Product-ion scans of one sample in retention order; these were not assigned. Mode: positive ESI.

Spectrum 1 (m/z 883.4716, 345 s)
-----
1. 547.1826;41
2. 545.1960;149
3. 544.1922;270
4. 543.1910;999
5. 527.1874;44
6. 526.1804;124
7. 525.1780;454
8. 445.2242;62
9. 411.2505;59
10. 155.0687;63
11. 133.0835;96
-----

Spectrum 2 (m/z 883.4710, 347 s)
-----
1. 630.9601;45
2. 547.1957;54
3. 545.1943;122
4. 544.1887;286
5. 543.1913;999
6. 527.1860;61
7. 526.1824;111
8. 525.1860;494
9. 507.2065;60
10. 501.2180;54
11. 496.2231;49
12. 476.1979;46
13. 445.2206;102
14. 438.1999;57
15. 437.1830;105
16. 411.2454;101
17. 380.7579;48
18. 221.1347;61
19. 206.7686;57
20. 205.1088;61
21. 199.1130;45
22. 192.0944;58
23. 191.0920;98
24. 177.1082;147
25. 177.0740;56
26. 173.0774;68
27. 168.1021;67
28. 166.0858;109
29. 155.0680;173
30. 142.9363;103
31. 133.0825;194
32. 89.0579;154
-----

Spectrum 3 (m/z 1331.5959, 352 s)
-----
1. 966.4710;70
2. 965.4304;70
3. 951.4355;72
4. 938.4244;61
5. 937.4096;121
6. 747.3451;105
7. 733.3210;99
8. 711.2784;61
9. 588.2845;65
10. 585.2764;86
11. 572.2561;66
12. 571.2622;154
13. 571.2270;90
14. 557.2368;141
15. 543.2292;204
16. 395.1912;360
17. 382.1815;139
18. 381.1758;662
19. 367.1622;545
20. 353.1448;81
21. 349.1503;63
22. 345.1508;84
23. 332.1426;82
24. 331.1385;168
25. 313.1275;81
26. 299.1146;78
27. 206.1082;103
28. 205.1067;533
29. 200.1085;62
30. 191.0898;148
31. 187.0990;112
32. 177.0756;73
33. 173.0794;260
34. 156.0719;190
35. 155.0677;999
36. 125.0585;65
-----

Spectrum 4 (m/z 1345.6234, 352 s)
-----
1. 775.3685;67
2. 761.3419;81
3. 733.3057;119
4. 719.2916;65
5. 585.2653;76
6. 572.2637;48
7. 571.2669;217
8. 558.2457;61
9. 557.2484;92
10. 543.2253;68
11. 425.2018;96
12. 409.2089;59
13. 396.2003;73
14. 395.1921;325
15. 383.1754;71
16. 382.1728;116
17. 381.1747;532
18. 367.1586;616
19. 363.1602;101
20. 345.1517;109
21. 331.1366;130
22. 317.1239;55
23. 249.1284;53
24. 206.1042;91
25. 205.1059;503
26. 191.0889;265
27. 173.0806;225
28. 159.0644;79
29. 156.0721;75
30. 155.0693;999
31. 141.0493;92
32. 111.0405;49
-----

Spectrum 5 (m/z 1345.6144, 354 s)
-----
1. 951.4368;61
2. 761.3646;67
3. 748.3269;101
4. 747.3279;90
5. 586.2746;83
6. 585.2720;129
7. 572.2467;92
8. 571.2556;283
9. 558.2513;94
10. 557.2416;302
11. 543.2235;79
12. 413.2158;70
13. 396.1906;105
14. 395.1947;306
15. 383.1891;87
16. 382.1771;89
17. 381.1737;798
18. 368.1642;154
19. 367.1604;483
20. 353.1398;122
21. 349.1431;55
22. 345.1512;75
23. 331.1319;90
24. 301.1249;63
25. 249.1313;73
26. 207.1131;64
27. 206.1062;78
28. 205.1059;819
29. 191.0911;231
30. 187.1012;60
31. 173.0796;162
32. 159.0661;57
33. 156.0738;70
34. 155.0697;999
35. 141.0531;144
36. 127.0719;74
-----

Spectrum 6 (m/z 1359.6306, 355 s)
-----
1. 1093.4202;44
2. 571.2607;86
3. 557.2465;97
4. 544.2286;72
5. 543.2269;52
6. 529.2036;83
7. 409.2112;61
8. 396.2053;42
9. 395.1918;186
10. 382.1694;58
11. 381.1732;434
12. 368.1626;147
13. 367.1595;396
14. 353.1402;85
15. 346.1602;44
16. 345.1512;87
17. 332.1389;42
18. 301.1283;51
19. 299.1129;77
20. 281.1019;54
21. 206.1095;96
22. 205.1065;637
23. 199.0926;59
24. 191.0908;272
25. 187.1005;59
26. 173.0781;195
27. 159.0685;74
28. 156.0718;142
29. 155.0684;999
30. 141.0545;64
31. 127.0730;50
32. 125.0575;105
33. 111.0397;43
-----

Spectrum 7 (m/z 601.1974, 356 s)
-----
1. 599.3336;86
2. 569.3094;128
3. 525.2829;72
4. 482.3705;82
5. 481.3667;145
6. 469.2478;58
7. 349.1844;81
8. 265.1584;70
9. 254.1363;72
10. 251.8124;60
11. 232.1258;113
12. 221.1363;205
13. 210.1152;195
14. 206.7770;71
15. 199.1241;110
16. 199.0950;78
17. 190.1186;90
18. 188.1021;187
19. 178.1107;55
20. 177.1110;441
21. 175.0896;56
22. 168.1060;163
23. 166.0887;600
24. 155.0958;118
25. 146.0921;405
26. 144.0759;257
27. 142.0930;66
28. 133.0842;999
29. 131.0686;141
30. 124.0790;436
31. 117.0895;124
32. 102.0663;280
33. 89.0585;694
34. 87.0422;74
35. 80.0531;86
36. 73.0262;107
-----

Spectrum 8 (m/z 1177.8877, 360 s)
-----
1. 787.5954;114
2. 786.5915;511
3. 785.5863;821
4. 784.5743;102
5. 783.5746;146
6. 768.5778;48
7. 767.5805;105
8. 393.2976;94
9. 376.2893;122
10. 375.2852;441
11. 358.2779;240
12. 357.2752;999
-----

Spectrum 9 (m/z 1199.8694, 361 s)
-----
1. 809.5754;141
2. 808.5722;455
3. 807.5684;999
4. 806.5482;90
5. 805.5521;148
6. 607.9091;41
7. 434.2929;40
8. 433.2906;86
9. 416.2806;220
10. 415.2786;747
11. 414.2653;228
12. 413.2616;686
13. 155.0683;115
-----

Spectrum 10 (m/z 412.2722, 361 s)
-----
1. 395.2224;57
2. 373.2701;85
3. 359.2794;57
4. 358.2808;209
5. 357.2755;999
6. 356.2606;58
7. 355.2573;237
8. 339.2631;59
9. 338.2508;67
10. 337.2491;108
11. 321.2536;41
12. 275.1956;56
13. 261.1813;48
14. 249.1805;52
15. 247.1676;61
16. 235.1662;41
17. 221.1519;65
18. 215.1725;69
19. 201.1619;64
20. 163.1446;65
21. 147.1118;68
22. 135.1143;54
23. 109.0970;42
24. 107.0817;55
-----

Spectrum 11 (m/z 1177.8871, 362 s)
-----
1. 787.6013;133
2. 786.5933;352
3. 785.5870;981
4. 784.5689;163
5. 783.5685;200
6. 769.5888;44
7. 767.5832;78
8. 393.2956;61
9. 381.1757;77
10. 376.2881;81
11. 375.2892;388
12. 373.2770;85
13. 367.1582;50
14. 358.2777;230
15. 357.2795;999
16. 205.1048;85
17. 191.0896;77
18. 173.0781;70
19. 156.0725;50
20. 155.0688;300
21. 95.0512;46
-----

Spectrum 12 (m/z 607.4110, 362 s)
-----
1. 567.2932;66
2. 449.2568;67
3. 447.2383;120
4. 437.2298;80
5. 412.2634;84
6. 411.7613;182
7. 411.2581;232
8. 410.7549;371
9. 410.2570;650
10. 402.7565;87
11. 402.2517;105
12. 401.2462;82
13. 358.2783;260
14. 357.2750;999
15. 339.2669;137
16. 309.1843;95
17. 254.1385;167
18. 235.7905;76
19. 232.1267;205
20. 221.1357;143
21. 221.1163;100
22. 210.1170;209
23. 193.1073;65
24. 188.1016;195
25. 177.1106;432
26. 168.1041;126
27. 166.0872;273
28. 146.0918;170
29. 144.0752;486
30. 133.0837;955
31. 124.0784;422
32. 102.0657;300
33. 89.0578;467
34. 87.0418;67
35. 80.0526;127
36. 73.0260;125
-----

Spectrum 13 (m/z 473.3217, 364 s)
-----
1. 473.3218;999
2. 471.3048;210
3. 465.2479;116
4. 448.2460;144
5. 447.2410;279
6. 431.2503;36
7. 430.2343;70
8. 429.2313;96
9. 413.2310;78
10. 411.2207;62
11. 121.0992;41
12. 80.9480;42
-----

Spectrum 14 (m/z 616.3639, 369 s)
-----
1. 613.3486;97
2. 351.1974;71
3. 349.1833;64
4. 265.1550;77
5. 262.1224;60
6. 243.1194;65
7. 235.7891;62
8. 232.1316;62
9. 221.1357;171
10. 221.0647;53
11. 210.1153;140
12. 206.7729;109
13. 192.1009;65
14. 190.1213;122
15. 188.1006;164
16. 178.1116;55
17. 177.1108;773
18. 175.0959;119
19. 168.1043;118
20. 166.0882;230
21. 155.0980;191
22. 147.0967;54
23. 146.0935;204
24. 144.0760;264
25. 136.1053;62
26. 134.0864;198
27. 133.0843;999
28. 131.0698;116
29. 124.0795;401
30. 117.0883;155
31. 115.0362;57
32. 102.0677;162
33. 89.0580;605
34. 87.0431;91
35. 80.0538;252
36. 73.0242;67
-----

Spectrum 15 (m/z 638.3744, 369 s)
-----
1. 635.3790;68
2. 635.3403;89
3. 594.9878;70
4. 394.2070;64
5. 393.2113;79
6. 336.6863;63
7. 271.1261;83
8. 270.9081;61
9. 265.1559;109
10. 254.1354;76
11. 235.7933;113
12. 232.1247;103
13. 223.1465;68
14. 221.1385;200
15. 221.1122;60
16. 210.1151;112
17. 199.1216;128
18. 199.0983;87
19. 190.1187;129
20. 188.1037;350
21. 177.1112;700
22. 168.1054;112
23. 166.0894;320
24. 155.0975;118
25. 146.0921;253
26. 144.0762;223
27. 137.0602;75
28. 133.0841;999
29. 131.0678;113
30. 124.0788;479
31. 117.0916;113
32. 111.0694;91
33. 102.0664;196
34. 89.0584;701
35. 87.0404;138
36. 73.0261;91
-----

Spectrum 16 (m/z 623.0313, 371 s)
-----
1. 623.0302;999
2. 558.0163;307
3. 541.0078;123
4. 540.0056;826
5. 477.9885;253
6. 475.9969;159
7. 457.9828;44
8. 455.9837;165
9. 415.9735;105
10. 413.9736;98
11. 393.9684;175
12. 351.9579;44
13. 331.9541;85
14. 289.9411;41
15. 177.1110;109
16. 166.0866;38
17. 144.0769;51
18. 133.0846;123
19. 124.0802;42
20. 102.0660;49
21. 89.0578;200
22. 73.0265;64
-----

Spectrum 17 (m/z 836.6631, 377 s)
-----
1. 836.6591;999
2. 791.0128;52
3. 582.8544;60
4. 260.1386;58
5. 196.0838;55
6. 177.1051;121
7. 175.0912;55
8. 158.9662;50
9. 133.0835;119
10. 113.0582;60
11. 89.0573;157
-----

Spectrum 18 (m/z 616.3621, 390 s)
-----
1. 604.8327;137
2. 601.3405;159
3. 569.1694;102
4. 437.2427;243
5. 381.2049;95
6. 283.1688;99
7. 277.1564;106
8. 265.1635;165
9. 254.1416;315
10. 250.7998;104
11. 235.7890;96
12. 221.1417;154
13. 210.1154;460
14. 188.1002;150
15. 177.1100;438
16. 166.0898;252
17. 165.0829;96
18. 155.0978;260
19. 146.0916;249
20. 144.0763;591
21. 133.0833;999
22. 131.0728;93
23. 124.0804;542
24. 117.0883;270
25. 102.0655;326
26. 89.0577;343
-----

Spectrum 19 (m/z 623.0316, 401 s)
-----
1. 623.0319;999
2. 559.0251;41
3. 558.0175;224
4. 541.0054;76
5. 540.0059;782
6. 478.9897;42
7. 477.9871;242
8. 475.9932;117
9. 455.9879;106
10. 416.9538;41
11. 415.9719;115
12. 413.9762;98
13. 395.9668;34
14. 393.9709;113
15. 371.9649;39
16. 351.9609;48
17. 331.9558;79
18. 311.9467;38
19. 289.9402;57
20. 177.1097;41
21. 133.0860;86
22. 124.0788;48
23. 89.0580;74
-----

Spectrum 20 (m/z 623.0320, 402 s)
-----
1. 623.0331;999
2. 558.0165;289
3. 541.0085;97
4. 540.0053;908
5. 477.9873;266
6. 475.9873;135
7. 457.9816;55
8. 455.9869;202
9. 415.9695;108
10. 413.9768;130
11. 395.9771;39
12. 393.9691;146
13. 351.9572;59
14. 331.9542;85
15. 290.9279;37
16. 133.0846;95
17. 125.9893;59
18. 102.0662;52
19. 89.0596;53
-----

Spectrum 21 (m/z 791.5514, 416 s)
-----
1. 791.5493;935
2. 469.2840;41
3. 452.2750;286
4. 451.2730;999
5. 434.2656;102
6. 433.2625;506
7. 416.2573;69
8. 415.2508;289
9. 359.2930;81
-----

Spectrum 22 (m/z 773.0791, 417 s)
-----
1. 755.5316;63
2. 400.2892;175
3. 399.2859;999
4. 360.3005;40
5. 359.2934;185
-----

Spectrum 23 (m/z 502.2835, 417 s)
-----
1. 452.2781;251
2. 451.2726;999
3. 434.2653;173
4. 433.2614;674
5. 416.2543;135
6. 415.2507;551
7. 398.2422;61
8. 397.2405;294
-----

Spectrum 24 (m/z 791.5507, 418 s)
-----
1. 791.5483;783
2. 452.2752;227
3. 451.2724;999
4. 434.2657;176
5. 433.2639;525
6. 416.2573;62
7. 415.2526;356
8. 359.2969;96
-----

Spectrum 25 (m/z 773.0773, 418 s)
-----
1. 755.5314;64
2. 409.2352;85
3. 400.2885;226
4. 399.2870;999
5. 394.3290;41
6. 385.2330;51
7. 360.3004;44
8. 359.2924;140
-----

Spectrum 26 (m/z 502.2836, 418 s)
-----
1. 453.2739;42
2. 452.2770;317
3. 451.2722;999
4. 435.2689;42
5. 434.2648;198
6. 433.2612;774
7. 416.2567;175
8. 415.2514;636
9. 398.2490;82
10. 397.2391;307
-----

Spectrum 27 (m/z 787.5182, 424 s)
-----
1. 787.5169;999
2. 609.8832;18
3. 601.3860;28
4. 600.3777;55
5. 451.2598;17
6. 450.2575;95
7. 449.2563;390
8. 432.2513;60
9. 431.2454;186
10. 414.2341;30
11. 413.2351;100
-----

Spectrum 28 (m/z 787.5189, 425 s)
-----
1. 787.5178;999
2. 600.8806;22
3. 600.3809;56
4. 451.2580;35
5. 450.2585;104
6. 449.2569;461
7. 432.2502;51
8. 431.2491;169
9. 414.2338;24
10. 413.2346;139
11. 133.0862;23
-----

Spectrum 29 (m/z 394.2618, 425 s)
-----
1. 358.2864;221
2. 357.2784;999
3. 340.2656;101
4. 339.2670;325
5. 322.2544;88
6. 275.1930;116
7. 247.1775;82
8. 225.1640;91
9. 221.1551;82
10. 219.1769;84
11. 217.1970;116
12. 217.1539;94
13. 195.1307;87
14. 187.1453;91
15. 181.1206;84
16. 175.1479;348
17. 163.1433;106
18. 161.1325;298
19. 135.1174;98
20. 123.1164;92
21. 121.1029;155
22. 119.0832;116
23. 91.0532;156
-----

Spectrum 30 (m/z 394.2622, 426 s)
-----
1. 376.2884;299
2. 358.2792;325
3. 357.2775;999
4. 333.2088;166
5. 249.1819;189
6. 217.1563;325
7. 207.1222;186
8. 185.0096;169
9. 171.1388;169
10. 147.1147;231
11. 135.1172;254
12. 109.1015;231
13. 79.0508;251
-----

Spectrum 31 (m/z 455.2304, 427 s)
-----
1. 451.2827;58
2. 450.2626;160
3. 449.2564;999
4. 432.6566;48
5. 432.2468;97
6. 431.2474;498
7. 413.2399;227
8. 397.2722;172
9. 175.1499;63
10. 165.0896;80
11. 95.0838;52
12. 80.9470;131
-----

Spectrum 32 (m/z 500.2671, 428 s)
-----
1. 484.3247;64
2. 451.2662;99
3. 450.2624;413
4. 449.2581;999
5. 433.2578;84
6. 432.2486;313
7. 431.2451;723
8. 414.2430;153
9. 413.2339;374
10. 357.2352;114
11. 321.2771;53
12. 99.0447;53
-----

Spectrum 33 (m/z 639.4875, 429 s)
-----
1. 639.4860;277
2. 376.2443;98
3. 375.2409;499
4. 358.2343;193
5. 357.2302;999
6. 340.2231;127
7. 339.2196;720
8. 321.2096;116
-----

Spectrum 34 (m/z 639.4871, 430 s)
-----
1. 639.4883;235
2. 376.2448;103
3. 375.2404;453
4. 358.2325;201
5. 357.2304;999
6. 340.2218;131
7. 339.2191;727
8. 321.2087;111
-----

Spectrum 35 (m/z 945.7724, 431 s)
-----
1. 643.4786;66
2. 642.4930;59
3. 641.4922;241
4. 640.4906;207
5. 639.4886;60
6. 346.2396;174
7. 345.2364;999
-----

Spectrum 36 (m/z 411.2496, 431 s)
-----
1. 411.2491;999
2. 359.2595;106
3. 357.2330;50
4. 345.2349;218
5. 342.2525;50
6. 341.2551;61
7. 339.2221;111
8. 325.1900;63
9. 324.2446;47
10. 322.2168;66
11. 151.0702;52
12. 121.0991;56
13. 119.0841;53
-----

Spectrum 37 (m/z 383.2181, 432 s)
-----
1. 383.2147;64
2. 359.2342;73
3. 358.2329;89
4. 357.2322;258
5. 343.2065;43
6. 340.2230;235
7. 339.2192;999
8. 322.2115;160
9. 321.2083;422
10. 262.1337;49
11. 215.1802;71
12. 213.1640;40
-----

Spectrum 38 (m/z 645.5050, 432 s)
-----
1. 361.2270;51
2. 346.2671;156
3. 346.2409;245
4. 345.2372;999
-----

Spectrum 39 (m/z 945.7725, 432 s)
-----
1. 645.4929;43
2. 644.4849;52
3. 643.4859;122
4. 642.4908;64
5. 641.4930;269
6. 640.4932;220
7. 639.4822;94
8. 346.2393;191
9. 345.2365;999
10. 323.2523;51
-----

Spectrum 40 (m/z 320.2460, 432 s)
-----
1. 297.1724;517
2. 270.1541;411
3. 257.1061;411
4. 247.2335;559
5. 177.1609;425
6. 125.0964;503
7. 121.0988;999
8. 110.1091;411
9. 107.0831;553
10. 95.0830;786
-----

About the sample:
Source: Homo sapiens
Instrument: maXis
Preparation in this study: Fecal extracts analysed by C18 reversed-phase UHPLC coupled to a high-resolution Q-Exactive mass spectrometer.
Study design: Untargeted metabolomics of human fecal samples from people with inflammatory bowel disease (Crohn's disease, ulcerative colitis) and healthy people, to relate metabolite profiles to disease group and severity. Runs include extraction blanks, no-injection blanks and standard mixes.
Material: feces
Clinical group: Crohn's disease
Study: IBD Severity Part 2 Human Samples
Tags: Human, IBD, Fecal, Serum
Repository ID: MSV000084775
